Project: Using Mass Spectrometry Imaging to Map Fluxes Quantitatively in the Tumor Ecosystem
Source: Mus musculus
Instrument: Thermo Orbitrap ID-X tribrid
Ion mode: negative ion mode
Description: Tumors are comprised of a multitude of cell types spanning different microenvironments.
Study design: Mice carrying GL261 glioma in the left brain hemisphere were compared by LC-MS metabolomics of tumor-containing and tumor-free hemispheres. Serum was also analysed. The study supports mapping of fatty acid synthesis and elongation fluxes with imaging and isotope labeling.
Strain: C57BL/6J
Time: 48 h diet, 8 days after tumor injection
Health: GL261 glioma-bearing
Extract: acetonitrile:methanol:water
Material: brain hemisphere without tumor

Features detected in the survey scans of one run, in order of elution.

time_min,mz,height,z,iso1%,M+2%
9.49,192.023,2.6e3,-,-,-
9.49,179.056,2.4e3,-,-,-
9.49,74.991,2.0e3,-,-,-
9.49,124.040,1.9e3,-,-,-
9.49,648.824,1.9e3,-,-,-
9.49,537.875,1.6e3,-,-,-
9.49,102.020,1.6e3,-,-,-
9.49,559.855,1.5e3,-,-,-
9.49,127.897,1.3e3,-,-,-
9.52,174.988,1.1e4,-,-,-
9.52,158.950,6.6e3,-,-,-
9.52,105.936,6.2e3,-,-,-
9.52,107.934,3.5e3,-,-,-
9.52,111.009,2.6e3,-,-,-
9.52,560.836,2.5e3,-,-,-
9.52,626.840,2.1e3,-,-,-
9.52,564.836,2.0e3,-,-,-
9.52,196.926,1.6e3,-,-,-
9.56,87.003,3.1e3,-,-,-
9.56,334.849,2.3e3,-,-,-
9.56,760.903,2.3e3,-,-,-
9.56,274.877,2.2e3,-,-,-
9.56,754.840,1.6e3,-,-,-
9.59,157.949,5.2e3,-,-,-
9.59,117.929,4.5e3,-,-,-
9.59,91.040,3.1e3,-,-,-
9.59,78.966,1.6e3,-,-,-
9.62,93.019,4.6e3,-,-,-
9.62,666.860,2.0e3,-,-,-
9.62,209.030,1.4e3,-,-,-
9.65,75.009,3.4e3,-,-,-
9.65,80.965,3.2e3,-,-,-
9.65,148.040,3.0e3,-,-,-
9.65,74.025,2.5e3,-,-,-
9.65,77.970,2.3e3,-,-,-
9.69,126.905,1.5e4,-,-,-
9.69,88.040,7.2e3,-,-,-
9.69,83.025,6.2e3,-,-,-
9.69,112.937,6.0e3,-,-,-
9.69,85.030,4.6e3,-,-,-
9.69,726.796,3.3e3,-,-,-
9.69,130.087,3.2e3,-,-,-
9.69,121.029,2.9e3,-,-,-
9.69,87.003,2.7e3,-,-,-
9.69,96.009,1.6e3,-,-,-
9.69,470.854,1.5e3,-,-,-
9.72,195.906,7.4e3,-,-,-
9.72,92.022,6.7e3,-,-,-
9.72,172.958,5.8e3,-,-,-
9.72,272.883,5.0e3,-,-,-
9.72,351.311,4.9e3,-,-,-
9.72,192.911,2.9e3,-,-,-
9.72,114.934,2.6e3,-,-,-
9.72,118.927,2.1e3,-,-,-
9.72,129.019,2.0e3,-,-,-
9.72,134.894,1.8e3,-,-,-
9.72,97.041,1.7e3,-,-,-
9.72,493.835,1.5e3,-,-,-
9.72,94.998,1.3e3,-,-,-
9.75,96.960,6.9e3,-,-,-
9.75,107.934,4.5e3,-,-,-
9.75,608.883,4.2e3,-,-,-
9.75,655.868,2.2e3,-,-,-
9.75,480.031,2.1e3,-,-,-
9.75,286.057,2.1e3,-,-,-
9.75,327.840,1.8e3,-,-,-
9.75,304.067,1.4e3,-,-,-
9.75,96.985,1.3e3,-,-,-
9.78,123.902,9.6e3,-,-,-
9.78,121.041,3.8e3,-,-,-
9.78,117.019,2.6e3,-,-,-
9.78,93.009,2.3e3,-,-,-
9.78,436.840,2.0e3,-,-,-
9.78,127.897,1.8e3,-,-,-
9.78,561.822,1.7e3,-,-,-
9.78,233.030,1.4e3,-,-,-
9.82,100.986,6.3e3,-,-,-
9.82,570.849,5.9e3,-,-,-
9.82,98.025,4.5e3,-,-,-
9.82,102.056,4.4e3,-,-,-
9.82,178.051,4.0e3,-,-,-
9.82,374.866,3.8e3,-,-,-
9.82,143.916,3.1e3,-,-,-
9.82,91.040,2.8e3,-,-,-
9.82,236.920,2.7e3,-,-,-
9.82,192.023,2.2e3,-,-,-
9.82,666.855,1.9e3,-,-,-
9.85,496.027,1.5e4,1,15,-
9.85,302.052,1.1e4,-,-,-
9.85,133.014,9.0e3,-,-,-
9.85,144.975,3.7e3,-,-,-
9.85,125.899,3.5e3,-,-,-
9.85,240.052,2.9e3,-,-,-
9.85,75.009,2.8e3,-,-,-
9.85,110.025,2.5e3,-,-,-
9.85,116.959,2.0e3,-,-,-
9.85,159.527,1.8e3,-,-,-
9.85,166.957,1.5e3,-,-,-
9.88,173.495,5.3e3,-,-,-
9.88,94.001,1.7e3,-,-,-
9.91,157.949,5.3e3,-,-,-
9.91,130.087,3.6e3,-,-,-
9.91,91.040,3.3e3,-,-,-
9.91,77.970,2.4e3,-,-,-
9.91,200.953,2.3e3,-,-,-
9.91,748.778,1.9e3,-,-,-
9.94,175.960,7.2e3,-,-,-
9.94,100.986,6.0e3,-,-,-
9.94,87.009,5.5e3,-,-,-
9.94,96.977,5.4e3,-,-,-
9.94,118.918,2.5e3,-,-,-
9.94,170.997,2.0e3,-,-,-
9.94,472.857,1.9e3,-,-,-
9.98,88.040,7.0e3,-,-,-
9.98,154.947,2.5e3,-,-,-
9.98,326.845,1.6e3,-,-,-
9.98,127.015,1.4e3,-,-,-
10.01,99.926,6.3e3,-,-,-
10.01,117.929,3.5e3,-,-,-
10.04,92.025,3.8e3,-,-,-
10.04,148.040,2.9e3,-,-,-
10.04,74.025,2.6e3,-,-,-
10.04,284.268,2.3e3,-,-,-
10.04,416.866,2.1e3,-,-,-
10.04,142.051,1.8e3,-,-,-
10.04,236.928,1.5e3,-,-,-
10.04,109.041,1.4e3,-,-,-
10.04,502.842,1.3e3,-,-,-
10.08,105.936,8.9e3,-,-,-
10.08,234.920,7.7e3,-,-,-
10.08,196.976,4.4e3,-,-,-
10.08,121.041,3.5e3,-,-,-
10.08,121.029,2.9e3,-,-,-
10.08,179.056,2.5e3,-,-,-
10.08,390.878,2.2e3,-,-,-
10.08,124.040,2.1e3,-,-,-
10.08,632.777,1.8e3,-,-,-
10.08,87.045,1.7e3,-,-,-
10.08,358.906,1.6e3,-,-,-
10.08,556.851,1.4e3,-,-,-
10.08,93.035,1.4e3,-,-,-
10.11,235.923,4.6e3,-,-,-
10.11,173.496,4.0e3,-,-,-
10.11,91.040,3.9e3,-,-,-
10.11,560.838,3.1e3,-,-,-
10.11,200.953,2.7e3,-,-,-
10.11,154.947,2.5e3,-,-,-
10.11,610.796,1.7e3,-,-,-
10.11,678.832,1.7e3,-,-,-
10.11,113.036,1.6e3,-,-,-
10.11,100.040,1.4e3,-,-,-
10.14,112.986,1.5e4,-,-,-
10.14,592.831,2.3e3,-,-,-
10.14,116.035,2.1e3,-,-,-
10.14,116.959,1.6e3,-,-,-
10.17,175.960,7.9e3,-,-,-
10.17,103.039,7.5e3,-,-,-
10.17,144.975,4.4e3,-,-,-
10.17,746.812,2.7e3,-,-,-
10.17,129.056,2.2e3,-,-,-
10.17,111.020,2.0e3,-,-,-
10.17,149.009,1.4e3,-,-,-
10.21,92.022,7.8e3,-,-,-
10.21,162.982,2.0e3,-,-,-
10.21,581.817,1.4e3,-,-,-
10.24,88.988,4.1e3,-,-,-
10.24,648.821,1.7e3,-,-,-
10.27,118.999,3.0e3,-,-,-
10.27,94.001,1.9e3,-,-,-
10.30,80.965,3.1e3,-,-,-
10.34,83.025,6.9e3,-,-,-
10.34,96.970,5.7e3,-,-,-
10.34,560.840,3.6e3,-,-,-
10.37,176.961,9.5e3,-,-,-
10.37,158.950,6.2e3,-,-,-
10.37,93.019,5.2e3,-,-,-
10.37,91.040,3.3e3,-,-,-
10.37,87.045,1.6e3,-,-,-
10.37,171.139,1.6e3,-,-,-
10.37,82.030,1.6e3,-,-,-
10.40,100.986,6.9e3,-,-,-
10.40,173.495,5.1e3,-,-,-
10.40,75.962,4.5e3,-,-,-
10.40,85.030,4.0e3,-,-,-
10.40,121.041,3.4e3,-,-,-
10.40,87.003,2.3e3,-,-,-
10.43,157.123,5.4e3,1,17,-
10.43,74.025,2.8e3,-,-,-
10.43,77.970,2.1e3,-,-,-
10.43,142.051,2.0e3,-,-,-
10.43,97.041,1.8e3,-,-,-
10.47,90.971,6.0e3,-,-,-
10.47,162.982,2.5e3,-,-,-
10.47,116.072,2.0e3,-,-,-
10.47,564.841,1.7e3,-,-,-
10.50,98.025,5.7e3,-,-,-
10.50,724.833,4.0e3,-,-,-
10.50,102.056,3.9e3,-,-,-
10.50,144.975,3.4e3,-,-,-
10.50,74.991,2.4e3,-,-,-
